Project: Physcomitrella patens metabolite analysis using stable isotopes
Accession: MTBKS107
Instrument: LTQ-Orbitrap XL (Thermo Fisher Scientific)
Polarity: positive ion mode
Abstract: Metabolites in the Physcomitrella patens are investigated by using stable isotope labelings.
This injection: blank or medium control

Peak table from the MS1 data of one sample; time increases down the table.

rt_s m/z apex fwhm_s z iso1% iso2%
2924 556.173 1.2e5 352 - - -
2924 470.421 1.2e5 50 1 31 -
2924 327.271 8.1e4 428 1 24 -
2924 515.479 6.9e4 53 1 30 -
2924 568.192 2.1e4 247 - - -
2927 373.098 4.6e4 457 - - -
2945 284.295 2.8e5 32 1 18 -
2948 495.427 3.0e4 16 1 26 -
2948 556.442 2.7e4 26 1 40 -
2953 433.379 5.2e4 13 1 27 -
2953 496.448 3.2e4 16 - - -
2956 419.316 2.7e4 221 1 30 -
2966 188.128 2.8e4 13 - - -
2969 375.322 9.9e4 13 1 18 -
2969 172.133 3.0e4 13 - - -
2977 228.232 3.9e4 13 - - -
2977 678.479 2.0e4 55 - - -
2985 641.572 2.5e4 333 - - -
2990 466.317 2.6e4 19 1 35 -
2995 310.311 7.0e4 29 1 21 -
2998 576.375 3.2e4 18 - - -
3001 358.295 1.9e4 16 - - -
3001 590.390 1.9e4 21 - - -
3003 562.359 2.2e4 18 - - -
3006 375.322 8.0e4 13 1 23 -
3006 172.133 7.2e4 13 - - -
3006 188.128 3.5e4 10 - - -
3009 468.390 2.6e4 34 - - -
3009 448.291 2.2e4 29 - - -
3011 403.233 3.3e4 13 - - -
3014 512.416 2.2e4 34 - - -
3016 611.168 4.5e4 326 - - -
3016 384.347 1.9e4 21 - - -
3019 424.363 3.1e4 34 - - -
3022 688.500 3.7e4 34 1 35 -
3022 452.395 1.9e4 13 - - -
3024 534.285 2.7e5 13 1 35 -
3024 506.254 9.5e4 13 1 29 -
3024 489.227 7.4e4 10 1 30 -
3024 328.285 4.0e4 66 - - -
3024 520.270 3.4e4 10 - - -
3029 726.486 3.3e4 66 - - -
3035 576.374 6.7e4 13 1 36 -
3035 604.406 3.9e4 19 1 35 -
3045 373.343 2.9e4 21 - - -
3045 466.316 2.2e4 29 - - -
3045 282.279 1.9e4 84 - - -
3048 517.393 3.9e4 232 - - -
3048 742.195 2.4e4 197 - - -
3051 988.657 2.3e4 50 1 67 -
3053 614.599 3.6e4 68 - - -
3053 380.337 2.0e4 37 - - -
3053 408.368 2.0e4 37 - - -
3053 432.296 1.9e4 21 - - -
3056 716.334 4.1e4 21 1 35 -
3056 744.365 3.1e4 21 - - -
3066 628.195 5.9e5 313 - - -
3066 630.192 1.7e5 313 - - -
3066 593.158 5.4e4 289 1 37 -
3066 667.177 5.1e4 285 - - -
3066 953.857 2.0e4 144 - - -
3066 615.602 2.0e4 47 - - -
3071 344.316 6.1e4 13 1 22 -
3074 629.195 2.7e5 277 - - -
3074 668.176 2.1e4 255 - - -
3077 442.389 2.1e4 47 - - -
3079 656.226 1.6e5 606 1 40 31
3079 631.191 5.6e4 277 1 12 -
3079 741.195 4.4e4 253 - - -
3079 678.479 4.3e4 34 1 43 -
3079 586.468 3.3e4 39 1 34 -
3079 706.510 2.9e4 50 - - -
3079 470.421 2.7e4 47 - - -
3079 631.526 2.6e4 39 1 39 -
3079 424.363 2.4e4 13 - - -
3082 461.330 1.0e5 329 1 20 -
3090 815.214 2.6e4 269 - - -
3092 590.390 4.1e4 21 1 34 -
3092 618.422 3.2e4 21 1 36 -
3092 408.369 2.8e4 16 - - -
3092 380.337 2.4e4 13 - - -
3095 604.406 4.2e4 18 1 35 -
3098 336.326 6.6e4 26 1 26 -
3100 732.526 4.8e4 84 1 46 -
3100 364.342 2.9e4 16 - - -
3105 702.536 3.3e4 29 1 41 25
3108 702.214 4.6e5 391 - - -
3108 280.263 4.2e5 13 1 18 -
3108 642.211 4.2e4 352 - - -
3108 592.548 3.6e4 13 1 39 -
3111 263.237 2.8e4 13 - - -
3116 452.337 9.7e4 16 1 25 -
3116 407.279 4.2e4 13 - - -
3119 468.332 5.3e4 16 1 28 -
3119 658.510 4.8e4 81 - - -
3121 604.406 5.4e4 19 1 36 -
3121 643.588 5.0e4 166 - - -
3121 632.437 3.1e4 16 - - -
3121 667.607 2.4e4 211 - - -
3121 502.410 2.2e4 63 - - -
